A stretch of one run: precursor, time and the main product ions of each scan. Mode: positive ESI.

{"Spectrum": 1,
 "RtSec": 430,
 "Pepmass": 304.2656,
 "m_z": [95.089,111.118,123.117,213.085,218.105,243.237,281.181,282.184,299.195,300.195],
 "rel_int": [0.14,0.11,0.13,0.21,0.12,0.18,1.00,0.22,0.74,0.21]}

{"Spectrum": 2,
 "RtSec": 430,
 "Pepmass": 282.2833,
 "m_z": [95.085,111.120,135.119,139.115,189.163,205.202,223.228,243.253,261.233,282.284],
 "rel_int": [0.62,0.62,0.62,0.59,0.63,0.67,0.68,0.69,0.60,1.00]}

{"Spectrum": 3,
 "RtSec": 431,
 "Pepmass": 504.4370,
 "m_z": [243.236,271.214,281.184,289.225,299.194,300.194,317.201,383.324,392.329,401.337],
 "rel_int": [0.73,0.37,1.00,0.39,0.66,0.36,0.49,0.41,0.38,0.34]}

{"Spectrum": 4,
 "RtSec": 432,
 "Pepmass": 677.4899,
 "m_z": [136.928,210.123,230.103,313.223,337.199,361.216,504.156,609.410,630.430,677.490],
 "rel_int": [0.09,0.11,0.11,0.09,0.11,0.09,0.09,0.11,0.09,1.00]}

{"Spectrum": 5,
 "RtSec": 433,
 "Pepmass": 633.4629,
 "m_z": [232.144,286.995,287.202,328.794,378.237,400.745,420.227,471.003,609.393,633.462],
 "rel_int": [0.07,0.07,0.12,0.08,0.07,0.06,0.06,0.08,0.09,1.00]}

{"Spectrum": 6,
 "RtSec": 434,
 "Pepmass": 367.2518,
 "m_z": [111.118,263.191,281.183,282.186,299.195,300.192,300.266,301.201,317.204,367.253],
 "rel_int": [0.15,0.17,0.87,0.32,1.00,0.37,0.15,0.25,0.46,0.19]}

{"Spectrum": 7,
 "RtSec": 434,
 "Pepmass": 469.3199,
 "m_z": [110.107,112.998,161.069,166.085,203.184,299.184,325.750,356.211,386.114,469.320],
 "rel_int": [0.09,0.10,0.11,0.08,0.08,0.09,0.09,0.12,0.09,1.00]}

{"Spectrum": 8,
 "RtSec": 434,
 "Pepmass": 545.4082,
 "m_z": [203.059,244.156,263.187,265.207,271.230,299.212,379.162,396.144,422.219,545.411],
 "rel_int": [0.10,0.13,0.19,0.20,0.09,0.10,0.10,0.10,0.11,1.00]}

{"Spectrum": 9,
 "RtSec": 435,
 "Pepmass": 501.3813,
 "m_z": [261.239,281.184,283.217,289.201,299.196,300.197,317.207,476.162,499.378,501.382],
 "rel_int": [0.15,0.19,0.14,0.13,0.15,0.14,0.21,0.14,0.22,1.00]}

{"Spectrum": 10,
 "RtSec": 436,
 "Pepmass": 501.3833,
 "m_z": [243.234,261.245,271.213,281.182,289.240,299.190,317.205,369.198,378.225,501.381],
 "rel_int": [0.17,0.14,0.10,0.13,0.10,0.14,0.16,0.10,0.12,1.00]}

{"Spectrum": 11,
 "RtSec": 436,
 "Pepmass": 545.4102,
 "m_z": [125.043,281.179,283.017,301.233,308.234,324.248,395.479,436.203,543.457,545.408],
 "rel_int": [0.13,0.25,0.16,0.15,0.17,0.14,0.15,0.14,0.17,1.00]}

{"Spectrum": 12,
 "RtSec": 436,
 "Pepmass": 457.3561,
 "m_z": [150.020,283.227,292.221,301.991,343.193,357.183,395.317,413.304,433.139,457.358],
 "rel_int": [0.07,0.08,0.07,0.08,0.07,0.07,0.08,0.08,0.07,1.00]}

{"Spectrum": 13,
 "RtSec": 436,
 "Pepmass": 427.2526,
 "m_z": [113.012,143.039,189.010,196.142,239.089,324.330,341.151,363.382,425.293,427.246],
 "rel_int": [0.10,0.09,0.09,0.09,0.09,0.10,0.09,0.10,1.00,0.28]}

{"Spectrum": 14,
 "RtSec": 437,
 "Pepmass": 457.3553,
 "m_z": [177.110,196.117,228.122,259.128,300.197,305.231,335.288,419.066,419.131,457.358],
 "rel_int": [0.09,0.11,0.10,0.09,0.10,0.11,0.09,0.10,0.10,1.00]}

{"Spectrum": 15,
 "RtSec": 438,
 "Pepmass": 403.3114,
 "m_z": [171.141,201.134,270.151,271.709,281.187,299.195,342.258,368.167,381.291,386.352],
 "rel_int": [1.00,0.10,0.11,0.11,0.14,0.24,0.14,0.10,0.10,0.09]}

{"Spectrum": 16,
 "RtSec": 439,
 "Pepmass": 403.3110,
 "m_z": [97.107,171.141,172.146,196.052,199.150,219.217,254.183,281.179,290.100,299.189],
 "rel_int": [0.13,1.00,0.16,0.16,0.10,0.12,0.10,0.11,0.12,0.24]}

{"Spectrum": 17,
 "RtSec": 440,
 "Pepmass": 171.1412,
 "m_z": [109.108,114.095,121.874,129.091,130.024,130.933,137.966,156.078,169.080,171.140],
 "rel_int": [0.07,0.09,0.10,0.09,0.10,0.07,0.08,0.08,0.11,1.00]}

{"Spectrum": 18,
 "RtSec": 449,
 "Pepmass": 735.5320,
 "m_z": [361.190,406.211,435.202,443.130,457.296,492.338,583.089,633.040,733.443,735.529],
 "rel_int": [0.16,0.19,0.18,0.17,0.16,0.17,0.18,0.16,0.34,1.00]}

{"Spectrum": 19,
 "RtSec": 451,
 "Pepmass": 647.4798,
 "m_z": [136.062,239.003,281.179,313.202,347.236,508.313,525.231,536.651,545.450,647.481],
 "rel_int": [0.11,0.11,0.12,0.12,0.12,0.14,0.15,0.13,0.17,1.00]}

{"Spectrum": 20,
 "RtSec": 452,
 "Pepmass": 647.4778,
 "m_z": [148.866,219.023,294.145,299.193,404.245,461.320,483.302,533.151,639.003,647.480],
 "rel_int": [0.13,0.12,0.14,0.19,0.15,0.17,0.16,0.15,0.12,1.00]}

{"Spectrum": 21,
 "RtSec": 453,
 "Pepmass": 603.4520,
 "m_z": [164.947,228.991,252.192,283.231,342.254,522.477,523.496,539.450,557.467,603.451],
 "rel_int": [0.10,0.10,0.11,0.10,0.11,0.11,0.10,0.16,0.18,1.00]}

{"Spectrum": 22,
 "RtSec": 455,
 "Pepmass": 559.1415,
 "m_z": [315.243,357.075,449.833,485.359,540.445,543.283,544.429,555.881,556.514,559.139],
 "rel_int": [0.13,0.08,0.11,0.10,0.08,0.07,0.08,0.07,0.09,1.00]}

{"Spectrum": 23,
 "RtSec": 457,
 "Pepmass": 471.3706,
 "m_z": [130.072,299.264,300.262,323.235,326.224,389.149,429.306,430.214,469.322,471.371],
 "rel_int": [0.05,0.05,0.05,0.04,0.05,0.05,0.05,0.05,0.17,1.00]}

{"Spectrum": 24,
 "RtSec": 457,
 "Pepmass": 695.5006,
 "m_z": [125.134,244.035,523.209,523.477,524.487,525.480,536.296,551.818,605.386,692.501],
 "rel_int": [0.16,0.17,0.14,1.00,0.43,0.22,0.14,0.14,0.14,0.18]}

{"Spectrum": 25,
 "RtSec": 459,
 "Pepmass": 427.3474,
 "m_z": [425.294,427.352],
 "rel_int": [1.00,0.19]}

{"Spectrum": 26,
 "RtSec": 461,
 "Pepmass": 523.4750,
 "m_z": [136.064,225.230,247.249,281.183,397.202,422.006,520.277,520.860,521.282,523.480],
 "rel_int": [0.07,0.07,0.08,0.11,0.07,0.07,0.08,0.08,0.10,1.00]}

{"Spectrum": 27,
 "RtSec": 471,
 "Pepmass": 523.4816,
 "m_z": [95.091,109.106,111.120,225.222,368.980,452.012,519.186,519.431,521.361,523.479],
 "rel_int": [0.05,0.06,0.05,0.08,0.06,0.06,0.07,0.06,0.07,1.00]}

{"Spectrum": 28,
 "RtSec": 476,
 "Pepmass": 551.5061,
 "m_z": [223.100,299.219,371.115,391.046,416.200,467.445,476.380,537.024,549.336,551.510],
 "rel_int": [0.04,0.04,0.04,0.05,0.04,0.04,0.04,0.05,0.06,1.00]}

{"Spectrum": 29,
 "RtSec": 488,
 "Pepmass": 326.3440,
 "m_z": [120.091,224.129,256.268,283.284,285.280,286.285,304.259,323.201,324.335,326.346],
 "rel_int": [0.12,0.12,0.57,0.12,0.11,0.11,0.13,0.14,0.18,1.00]}

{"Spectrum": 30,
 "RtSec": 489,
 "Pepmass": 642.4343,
 "m_z": [111.118,232.138,242.853,337.112,427.273,511.934,514.421,639.944,640.840,642.434],
 "rel_int": [0.22,0.23,0.26,0.21,0.25,0.22,0.22,0.46,0.22,1.00]}

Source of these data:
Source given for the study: Homo sapiens
MS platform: maXis
Medium: BHI
Title: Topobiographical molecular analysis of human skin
